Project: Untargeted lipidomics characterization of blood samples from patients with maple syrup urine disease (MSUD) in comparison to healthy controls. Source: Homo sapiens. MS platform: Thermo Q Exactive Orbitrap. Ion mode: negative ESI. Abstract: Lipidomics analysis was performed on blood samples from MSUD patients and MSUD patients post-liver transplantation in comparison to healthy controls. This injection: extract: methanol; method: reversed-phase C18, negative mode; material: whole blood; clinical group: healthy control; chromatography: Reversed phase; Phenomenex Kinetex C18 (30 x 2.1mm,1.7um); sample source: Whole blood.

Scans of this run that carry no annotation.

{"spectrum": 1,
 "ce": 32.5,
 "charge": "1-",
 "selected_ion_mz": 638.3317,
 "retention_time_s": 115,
 "m_z": [78.957,87.044,96.968,131.034,152.995,283.264,419.255,437.267,551.300],
 "i": [1000,30,31,126,662,359,32,132,77]}

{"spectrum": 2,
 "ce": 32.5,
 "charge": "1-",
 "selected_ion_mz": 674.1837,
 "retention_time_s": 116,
 "m_z": [104.955,152.994,316.008,350.104,380.010,511.160,526.183,570.176,602.161,653.424],
 "i": [89,82,90,104,96,360,133,291,1000,99]}

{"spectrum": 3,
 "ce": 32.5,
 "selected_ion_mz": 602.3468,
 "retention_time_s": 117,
 "m_z": [59.012,78.957,150.031,242.079,259.243,264.790,267.821,283.261,303.233,528.307],
 "i": [201,75,32,54,108,32,33,38,1000,64]}

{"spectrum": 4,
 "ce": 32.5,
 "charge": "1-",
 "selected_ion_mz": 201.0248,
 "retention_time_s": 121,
 "m_z": [59.012,87.007,157.035,159.014,201.025],
 "i": [1000,33,92,34,238]}

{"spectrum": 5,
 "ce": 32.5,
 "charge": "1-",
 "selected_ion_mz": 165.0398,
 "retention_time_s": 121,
 "m_z": [74.989,91.021,149.008,165.040],
 "i": [61,44,1000,275]}

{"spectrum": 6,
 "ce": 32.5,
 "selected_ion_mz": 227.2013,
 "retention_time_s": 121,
 "m_z": [59.012,84.983,227.201],
 "i": [17,20,1000]}

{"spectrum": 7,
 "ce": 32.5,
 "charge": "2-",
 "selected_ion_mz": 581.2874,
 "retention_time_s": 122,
 "m_z": [128.034,143.045,152.994,160.006,179.046,272.089,283.264,306.077,419.258,769.468],
 "i": [373,563,568,215,219,273,1000,406,238,347]}

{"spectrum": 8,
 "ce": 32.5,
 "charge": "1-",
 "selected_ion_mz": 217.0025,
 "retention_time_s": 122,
 "m_z": [59.012,174.991,217.002],
 "i": [1000,346,241]}

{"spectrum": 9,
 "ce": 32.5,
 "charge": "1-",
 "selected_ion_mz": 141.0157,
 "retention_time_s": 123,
 "m_z": [59.012],
 "i": [1000]}

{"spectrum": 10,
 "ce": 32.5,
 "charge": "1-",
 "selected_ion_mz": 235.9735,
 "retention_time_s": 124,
 "m_z": [59.012,191.983],
 "i": [1000,68]}

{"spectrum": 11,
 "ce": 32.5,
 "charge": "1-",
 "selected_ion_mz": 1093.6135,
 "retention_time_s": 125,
 "m_z": [128.034,143.045,160.006,210.088,254.077,255.233,272.089,306.077,309.208,772.514],
 "i": [471,487,246,218,276,329,318,1000,170,270]}

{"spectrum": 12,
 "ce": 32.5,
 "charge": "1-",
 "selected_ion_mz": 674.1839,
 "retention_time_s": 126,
 "m_z": [172.991,218.260,271.033,388.888,511.158,526.178,570.177,602.165],
 "i": [293,299,293,287,825,322,563,1000]}

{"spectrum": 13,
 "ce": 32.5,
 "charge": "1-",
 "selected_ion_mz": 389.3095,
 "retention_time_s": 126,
 "m_z": [59.012,91.566,102.034,212.682],
 "i": [1000,71,34,32]}

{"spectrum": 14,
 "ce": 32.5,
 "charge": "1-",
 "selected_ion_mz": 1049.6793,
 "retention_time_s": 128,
 "m_z": [224.069,255.233,480.310],
 "i": [89,1000,641]}

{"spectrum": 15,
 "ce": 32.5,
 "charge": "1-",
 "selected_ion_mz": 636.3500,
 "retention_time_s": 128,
 "m_z": [59.012,69.033,113.023,141.016,145.049,156.859,255.233,283.264],
 "i": [1000,55,150,967,81,31,53,116]}

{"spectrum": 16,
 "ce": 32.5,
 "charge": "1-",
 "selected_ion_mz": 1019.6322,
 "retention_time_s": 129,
 "m_z": [78.957,152.995,171.005,437.267,524.300],
 "i": [240,1000,40,572,154]}

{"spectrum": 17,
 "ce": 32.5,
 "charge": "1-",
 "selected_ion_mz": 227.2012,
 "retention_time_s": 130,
 "m_z": [227.092,227.165,227.201,227.225],
 "i": [23,40,1000,31]}

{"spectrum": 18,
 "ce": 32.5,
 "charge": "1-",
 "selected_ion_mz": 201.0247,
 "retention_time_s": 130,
 "m_z": [59.012,157.035,159.014,201.025],
 "i": [1000,79,35,212]}

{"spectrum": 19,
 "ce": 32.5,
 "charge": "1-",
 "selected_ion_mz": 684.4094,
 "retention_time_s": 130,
 "m_z": [59.012,115.039,129.055,183.809,224.068,255.233],
 "i": [273,1000,42,31,33,347]}

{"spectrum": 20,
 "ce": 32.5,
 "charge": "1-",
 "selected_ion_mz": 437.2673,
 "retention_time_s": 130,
 "m_z": [59.012,78.957,152.995,171.006,305.004,329.007],
 "i": [39,310,1000,42,32,37]}

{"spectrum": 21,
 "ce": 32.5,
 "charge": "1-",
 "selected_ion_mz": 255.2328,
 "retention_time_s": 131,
 "m_z": [255.160,255.233],
 "i": [6,1000]}

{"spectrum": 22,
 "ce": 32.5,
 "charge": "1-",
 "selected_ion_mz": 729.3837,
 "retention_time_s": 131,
 "m_z": [78.958,115.039,150.847,152.995,192.771,203.115,241.012,283.265,697.358,729.385],
 "i": [186,1000,155,225,154,155,184,400,162,198]}

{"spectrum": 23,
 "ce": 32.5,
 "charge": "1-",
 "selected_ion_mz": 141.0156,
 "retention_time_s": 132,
 "m_z": [59.012],
 "i": [1000]}

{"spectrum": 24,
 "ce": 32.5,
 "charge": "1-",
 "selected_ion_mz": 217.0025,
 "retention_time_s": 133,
 "m_z": [59.012,83.551,91.567,155.507,174.991,217.002],
 "i": [1000,33,133,32,389,286]}

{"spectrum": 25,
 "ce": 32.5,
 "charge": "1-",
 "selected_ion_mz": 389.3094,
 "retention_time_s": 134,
 "m_z": [59.012],
 "i": [1000]}

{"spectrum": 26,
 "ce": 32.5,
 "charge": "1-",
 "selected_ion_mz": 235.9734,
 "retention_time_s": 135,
 "m_z": [59.012,79.938,132.047,191.984,208.949],
 "i": [1000,57,32,76,52]}

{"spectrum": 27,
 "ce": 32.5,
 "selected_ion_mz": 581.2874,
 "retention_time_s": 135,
 "m_z": [59.012,78.957,128.034,143.045,152.995,281.248,282.252,283.264,306.077,507.326],
 "i": [208,476,205,318,363,655,1000,568,178,287]}

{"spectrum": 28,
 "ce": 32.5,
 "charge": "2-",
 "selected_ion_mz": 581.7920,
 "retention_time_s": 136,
 "m_z": [128.034,143.045,152.994,254.078,281.249,282.252,283.264,284.267,306.077,507.325],
 "i": [321,430,514,253,532,873,1000,239,408,452]}

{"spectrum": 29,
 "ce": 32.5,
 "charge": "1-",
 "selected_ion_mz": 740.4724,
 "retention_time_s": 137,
 "m_z": [59.012,78.958,168.042,171.102,185.117,255.233,634.411],
 "i": [116,37,34,1000,92,386,103]}

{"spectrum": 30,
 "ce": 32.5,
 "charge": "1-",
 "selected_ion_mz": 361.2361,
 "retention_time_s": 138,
 "m_z": [59.012,279.233,361.237],
 "i": [185,1000,56]}

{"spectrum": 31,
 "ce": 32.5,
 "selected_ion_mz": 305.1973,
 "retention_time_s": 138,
 "m_z": [59.012,77.052,109.069,219.087,275.242,289.168,305.198],
 "i": [123,74,66,999,81,530,1000]}

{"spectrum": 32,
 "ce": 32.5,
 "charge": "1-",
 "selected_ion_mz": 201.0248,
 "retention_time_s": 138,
 "m_z": [59.012,87.007,157.035,201.025],
 "i": [1000,41,83,222]}

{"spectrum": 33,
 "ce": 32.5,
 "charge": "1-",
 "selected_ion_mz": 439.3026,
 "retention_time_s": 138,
 "m_z": [78.957,82.874,140.011,141.014,148.133,203.204,348.332,377.245,378.250,439.301],
 "i": [691,30,480,67,33,34,35,37,194,1000]}

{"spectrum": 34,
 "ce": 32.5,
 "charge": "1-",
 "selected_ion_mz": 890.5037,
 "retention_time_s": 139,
 "m_z": [78.957,152.995,283.265,297.244,311.222,419.257,437.266,519.198,651.495,803.474],
 "i": [774,851,1000,176,114,225,155,99,99,373]}

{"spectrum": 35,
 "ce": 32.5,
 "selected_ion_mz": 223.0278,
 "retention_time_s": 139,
 "m_z": [59.012,74.989,99.004,112.129,223.028],
 "i": [227,44,21,21,1000]}

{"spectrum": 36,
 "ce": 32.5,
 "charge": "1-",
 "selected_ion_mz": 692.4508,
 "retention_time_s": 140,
 "m_z": [78.958,125.096,152.995,168.042,201.112,224.143,283.264,297.939,343.155,405.995],
 "i": [175,912,156,88,751,91,1000,76,91,82]}

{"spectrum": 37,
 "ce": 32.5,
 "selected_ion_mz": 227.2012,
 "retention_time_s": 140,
 "m_z": [198.183,227.201],
 "i": [24,1000]}

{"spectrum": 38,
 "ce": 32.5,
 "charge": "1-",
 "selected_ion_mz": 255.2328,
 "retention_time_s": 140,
 "m_z": [255.233,255.288],
 "i": [1000,6]}

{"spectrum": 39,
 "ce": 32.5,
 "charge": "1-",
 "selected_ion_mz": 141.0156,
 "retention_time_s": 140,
 "m_z": [59.012],
 "i": [1000]}

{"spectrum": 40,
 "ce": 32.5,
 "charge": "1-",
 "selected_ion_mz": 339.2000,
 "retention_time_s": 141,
 "m_z": [69.994,183.011,244.265,339.200],
 "i": [12,73,15,1000]}

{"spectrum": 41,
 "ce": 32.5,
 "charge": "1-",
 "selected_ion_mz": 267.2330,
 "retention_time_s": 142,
 "m_z": [135.935,253.169,267.233],
 "i": [12,12,1000]}

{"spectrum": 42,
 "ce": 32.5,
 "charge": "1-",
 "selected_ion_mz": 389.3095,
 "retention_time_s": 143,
 "m_z": [59.012],
 "i": [1000]}

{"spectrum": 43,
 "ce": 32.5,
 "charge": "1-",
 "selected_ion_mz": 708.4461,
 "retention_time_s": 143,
 "m_z": [59.012,78.958,85.022,171.102,185.117,216.955,255.232,382.692,634.417],
 "i": [103,47,31,1000,123,37,386,43,60]}

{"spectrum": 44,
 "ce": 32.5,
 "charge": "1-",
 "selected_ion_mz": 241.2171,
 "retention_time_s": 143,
 "m_z": [59.012,225.024,241.217],
 "i": [25,52,1000]}

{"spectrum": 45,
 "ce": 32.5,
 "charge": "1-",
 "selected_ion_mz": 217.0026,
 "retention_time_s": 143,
 "m_z": [59.012,66.899,174.992,217.003],
 "i": [1000,30,396,347]}

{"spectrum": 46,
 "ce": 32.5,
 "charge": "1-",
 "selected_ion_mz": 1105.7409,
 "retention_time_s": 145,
 "m_z": [78.958,224.069,283.264,508.341,798.529],
 "i": [38,86,1000,750,30]}

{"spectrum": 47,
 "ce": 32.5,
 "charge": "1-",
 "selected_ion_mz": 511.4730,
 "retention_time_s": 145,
 "m_z": [255.233],
 "i": [1000]}

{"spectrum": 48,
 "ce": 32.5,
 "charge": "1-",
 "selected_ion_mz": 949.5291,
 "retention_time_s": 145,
 "m_z": [78.957,96.968,152.995,241.011,283.265,367.212,607.887,701.328,944.022,949.530],
 "i": [362,122,234,771,488,250,96,94,94,1000]}

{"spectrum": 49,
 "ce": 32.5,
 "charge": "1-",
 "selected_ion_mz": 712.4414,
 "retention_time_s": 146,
 "m_z": [59.012,81.880,104.879,115.038,206.209,250.232,283.265,328.182,450.779],
 "i": [202,172,182,1000,171,200,548,178,185]}

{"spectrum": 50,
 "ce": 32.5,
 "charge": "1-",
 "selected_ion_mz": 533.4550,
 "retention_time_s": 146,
 "m_z": [59.012,255.233,255.260,533.456],
 "i": [56,1000,38,101]}

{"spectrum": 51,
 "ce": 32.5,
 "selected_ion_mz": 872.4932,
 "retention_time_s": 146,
 "m_z": [78.957,96.968,152.995,283.264,293.213,295.226,419.256,437.267,637.177,785.460],
 "i": [670,54,616,1000,91,57,146,136,53,151]}

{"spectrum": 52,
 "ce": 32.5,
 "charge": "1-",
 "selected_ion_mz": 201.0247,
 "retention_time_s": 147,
 "m_z": [59.012,87.007,157.035,201.025],
 "i": [1000,50,90,173]}

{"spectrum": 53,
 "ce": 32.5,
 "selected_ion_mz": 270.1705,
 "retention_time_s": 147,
 "m_z": [266.156],
 "i": [1000]}

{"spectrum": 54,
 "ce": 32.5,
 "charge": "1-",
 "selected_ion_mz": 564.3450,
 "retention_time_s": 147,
 "m_z": [98.957,101.023,201.171,564.343],
 "i": [124,220,139,1000]}

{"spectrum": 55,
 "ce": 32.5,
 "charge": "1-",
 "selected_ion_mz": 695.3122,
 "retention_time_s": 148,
 "m_z": [59.012,78.957,695.312],
 "i": [1000,36,129]}

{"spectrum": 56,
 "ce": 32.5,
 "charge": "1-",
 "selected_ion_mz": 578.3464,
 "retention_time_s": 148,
 "m_z": [52.012,59.010,59.012,115.039,196.037,248.135,283.265,285.114,374.671,463.220],
 "i": [44,48,282,1000,58,60,404,55,62,65]}

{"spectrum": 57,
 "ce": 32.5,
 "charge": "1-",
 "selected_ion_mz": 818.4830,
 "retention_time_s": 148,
 "m_z": [68.026,78.957,151.111,152.994,196.039,255.233,283.263,567.261,731.451,818.478],
 "i": [175,867,183,823,190,704,1000,176,194,194]}

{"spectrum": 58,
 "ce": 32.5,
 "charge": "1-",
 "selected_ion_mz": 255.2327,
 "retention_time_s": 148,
 "m_z": [255.233],
 "i": [1000]}

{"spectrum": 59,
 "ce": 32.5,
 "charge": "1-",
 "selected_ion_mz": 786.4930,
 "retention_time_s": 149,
 "m_z": [78.958,196.036,255.233,281.247,315.201,351.221,376.994,389.396,436.286,786.497],
 "i": [597,485,969,487,534,520,492,480,840,1000]}

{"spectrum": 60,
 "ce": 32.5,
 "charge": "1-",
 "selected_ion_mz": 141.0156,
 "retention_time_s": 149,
 "m_z": [59.012],
 "i": [1000]}

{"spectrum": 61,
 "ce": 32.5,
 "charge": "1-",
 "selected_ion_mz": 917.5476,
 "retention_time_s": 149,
 "m_z": [281.249],
 "i": [1000]}

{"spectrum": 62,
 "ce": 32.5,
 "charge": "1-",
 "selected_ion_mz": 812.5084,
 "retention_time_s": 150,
 "m_z": [62.948,78.958,140.010,145.849,183.849,255.232,281.249,393.228,406.963,812.502],
 "i": [374,890,753,367,393,581,1000,654,471,564]}

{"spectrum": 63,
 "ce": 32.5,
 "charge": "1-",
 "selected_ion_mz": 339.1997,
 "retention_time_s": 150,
 "m_z": [163.112,182.123,183.011,189.786,226.034,339.200],
 "i": [72,18,99,17,14,1000]}

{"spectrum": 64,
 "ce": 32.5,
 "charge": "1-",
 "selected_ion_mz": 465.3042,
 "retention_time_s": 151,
 "m_z": [96.959,465.304],
 "i": [1000,907]}

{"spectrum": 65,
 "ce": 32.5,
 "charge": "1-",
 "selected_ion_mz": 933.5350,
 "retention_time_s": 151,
 "m_z": [78.958,139.980,152.994,173.950,187.180,241.012,270.902,283.266,351.218,933.532],
 "i": [344,169,225,169,169,1000,177,938,568,649]}

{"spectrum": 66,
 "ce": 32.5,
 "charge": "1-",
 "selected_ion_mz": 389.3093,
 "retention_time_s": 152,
 "m_z": [59.012],
 "i": [1000]}

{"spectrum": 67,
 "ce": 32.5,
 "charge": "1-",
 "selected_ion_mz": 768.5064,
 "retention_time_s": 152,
 "m_z": [78.035,78.958,171.102,238.920,283.264,293.214,295.228,540.438,638.952],
 "i": [130,141,1000,132,584,142,254,139,141]}

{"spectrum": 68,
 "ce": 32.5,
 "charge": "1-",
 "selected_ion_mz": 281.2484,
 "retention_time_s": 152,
 "m_z": [281.249],
 "i": [1000]}

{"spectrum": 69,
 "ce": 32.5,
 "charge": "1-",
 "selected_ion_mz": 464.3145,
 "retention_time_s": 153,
 "m_z": [78.957,122.000,140.010,152.995,196.037,267.269,403.263,464.315],
 "i": [887,30,598,64,750,529,81,1000]}

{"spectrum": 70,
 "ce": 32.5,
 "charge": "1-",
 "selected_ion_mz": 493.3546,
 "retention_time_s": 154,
 "m_z": [59.012,97.911,192.207,262.127,299.974,303.713,397.312],
 "i": [1000,78,82,91,101,85,101]}

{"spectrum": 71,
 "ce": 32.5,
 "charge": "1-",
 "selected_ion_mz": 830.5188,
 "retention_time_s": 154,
 "m_z": [78.958,83.049,140.010,152.995,196.038,255.233,283.264,454.252,741.274,830.511],
 "i": [358,206,308,209,257,1000,937,184,182,765]}

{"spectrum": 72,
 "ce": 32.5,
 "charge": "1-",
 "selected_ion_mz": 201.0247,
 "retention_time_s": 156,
 "m_z": [59.012,87.007,157.034,201.025],
 "i": [1000,57,77,196]}

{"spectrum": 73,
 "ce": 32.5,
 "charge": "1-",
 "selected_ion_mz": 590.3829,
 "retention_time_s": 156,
 "m_z": [78.958,125.059,140.011,143.070,464.315],
 "i": [48,45,38,1000,67]}

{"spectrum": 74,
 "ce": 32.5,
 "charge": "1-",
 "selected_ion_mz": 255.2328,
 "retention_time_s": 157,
 "m_z": [255.176,255.190,255.233,255.288],
 "i": [5,8,1000,6]}

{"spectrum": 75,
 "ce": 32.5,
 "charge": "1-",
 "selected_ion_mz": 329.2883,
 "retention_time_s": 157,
 "m_z": [64.921,74.989,93.000,241.808,311.279,329.288],
 "i": [31,133,39,33,87,1000]}

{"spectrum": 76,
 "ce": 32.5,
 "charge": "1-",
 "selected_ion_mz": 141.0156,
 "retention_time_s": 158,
 "m_z": [59.012],
 "i": [1000]}

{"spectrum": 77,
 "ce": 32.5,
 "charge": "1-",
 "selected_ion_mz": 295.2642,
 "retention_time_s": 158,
 "m_z": [193.101,295.264],
 "i": [24,1000]}

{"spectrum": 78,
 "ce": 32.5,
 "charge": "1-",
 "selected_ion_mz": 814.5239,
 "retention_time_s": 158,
 "m_z": [78.958,140.011,177.128,196.037,203.143,255.233,281.249,283.265,379.249,814.526],
 "i": [719,448,356,336,309,1000,547,353,345,828]}

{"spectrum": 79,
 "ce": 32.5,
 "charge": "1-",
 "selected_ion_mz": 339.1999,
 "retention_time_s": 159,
 "m_z": [54.540,78.484,83.706,91.565,91.571,102.523,130.282,183.012,186.348,339.200],
 "i": [15,15,16,47,32,20,15,83,20,1000]}

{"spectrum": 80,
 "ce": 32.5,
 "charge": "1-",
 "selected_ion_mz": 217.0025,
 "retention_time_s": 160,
 "m_z": [59.012,63.889,66.987,89.876,174.992,217.002],
 "i": [1000,31,35,33,347,274]}

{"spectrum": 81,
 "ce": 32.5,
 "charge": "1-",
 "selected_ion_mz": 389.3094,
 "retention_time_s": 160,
 "m_z": [59.012],
 "i": [1000]}

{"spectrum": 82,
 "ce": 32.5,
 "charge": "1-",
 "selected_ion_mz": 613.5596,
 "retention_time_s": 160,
 "m_z": [283.264],
 "i": [1000]}

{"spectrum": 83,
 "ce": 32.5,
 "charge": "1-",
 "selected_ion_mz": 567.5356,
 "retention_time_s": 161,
 "m_z": [283.264],
 "i": [1000]}

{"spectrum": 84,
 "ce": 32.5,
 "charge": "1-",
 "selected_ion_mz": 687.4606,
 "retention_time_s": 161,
 "m_z": [78.957,96.968,152.995,255.233,277.217,295.228,391.224,443.433,570.995,580.863],
 "i": [338,88,535,1000,63,136,120,67,58,62]}

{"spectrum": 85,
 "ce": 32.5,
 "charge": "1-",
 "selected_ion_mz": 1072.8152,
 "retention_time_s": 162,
 "m_z": [78.958,171.101,211.133,255.232,283.264,293.212,311.223,774.530,803.039,973.492],
 "i": [69,112,52,556,1000,103,639,463,61,53]}

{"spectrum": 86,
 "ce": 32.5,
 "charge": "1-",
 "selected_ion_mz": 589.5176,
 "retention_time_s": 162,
 "m_z": [281.692,283.264,375.172,525.481,589.522],
 "i": [32,1000,35,35,97]}

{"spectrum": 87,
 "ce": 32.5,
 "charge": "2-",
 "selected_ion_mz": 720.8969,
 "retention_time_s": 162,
 "m_z": [114.092,173.012,184.092,290.088,296.275,350.101,599.146,997.410,1246.830],
 "i": [239,264,259,1000,266,278,299,338,351]}

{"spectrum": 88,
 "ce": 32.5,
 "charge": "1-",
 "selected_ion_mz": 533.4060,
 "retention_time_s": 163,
 "m_z": [59.012,78.008,219.088,264.725,473.385],
 "i": [1000,74,180,75,574]}

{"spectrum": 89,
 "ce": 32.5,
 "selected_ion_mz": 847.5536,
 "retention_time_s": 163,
 "m_z": [59.012,78.957,209.118,255.233,256.235,291.196,292.201,309.208,310.211,773.516],
 "i": [248,205,250,1000,532,328,188,585,298,285]}

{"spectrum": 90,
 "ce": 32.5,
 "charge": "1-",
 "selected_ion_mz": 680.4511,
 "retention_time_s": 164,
 "m_z": [59.012,143.106,168.042,255.233,528.925],
 "i": [199,1000,53,368,39]}

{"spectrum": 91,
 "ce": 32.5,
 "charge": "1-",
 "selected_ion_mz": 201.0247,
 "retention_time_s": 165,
 "m_z": [59.012,87.007,157.035,159.014,201.025],
 "i": [1000,41,77,31,198]}

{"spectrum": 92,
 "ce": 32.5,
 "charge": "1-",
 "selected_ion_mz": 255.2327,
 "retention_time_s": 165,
 "m_z": [255.190,255.233,255.288],
 "i": [8,1000,8]}

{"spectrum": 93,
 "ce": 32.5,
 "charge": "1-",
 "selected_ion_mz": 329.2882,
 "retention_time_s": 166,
 "m_z": [69.062,74.989,137.171,295.247,311.277,313.256,326.001,329.288],
 "i": [29,98,27,35,96,58,32,1000]}

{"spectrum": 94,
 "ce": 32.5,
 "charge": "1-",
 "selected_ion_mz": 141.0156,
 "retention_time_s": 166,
 "m_z": [59.012],
 "i": [1000]}

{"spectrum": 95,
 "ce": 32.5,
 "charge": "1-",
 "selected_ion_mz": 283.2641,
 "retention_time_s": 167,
 "m_z": [91.566,283.264],
 "i": [18,1000]}

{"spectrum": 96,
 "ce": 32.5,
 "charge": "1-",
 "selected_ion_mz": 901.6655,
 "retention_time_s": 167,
 "m_z": [78.957,91.962,96.968,122.984,168.042,283.265,827.630],
 "i": [1000,44,37,39,761,53,755]}

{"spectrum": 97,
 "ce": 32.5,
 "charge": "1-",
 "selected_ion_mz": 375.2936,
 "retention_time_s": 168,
 "m_z": [51.287,58.853,59.737,76.896,89.734,91.566,92.422,126.532,218.999],
 "i": [293,295,303,333,368,1000,344,323,358]}

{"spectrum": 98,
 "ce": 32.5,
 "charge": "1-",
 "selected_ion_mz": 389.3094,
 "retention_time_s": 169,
 "m_z": [59.012],
 "i": [1000]}

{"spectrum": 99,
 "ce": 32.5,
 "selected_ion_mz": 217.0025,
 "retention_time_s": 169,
 "m_z": [59.012,168.159,169.913,174.991,204.247,217.003],
 "i": [1000,31,42,316,45,293]}

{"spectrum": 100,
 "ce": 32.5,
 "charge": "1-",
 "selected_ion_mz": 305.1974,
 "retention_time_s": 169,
 "m_z": [50.928,59.012,94.982,141.016,168.889,219.087,289.166,305.198],
 "i": [54,203,59,111,59,1000,431,826]}
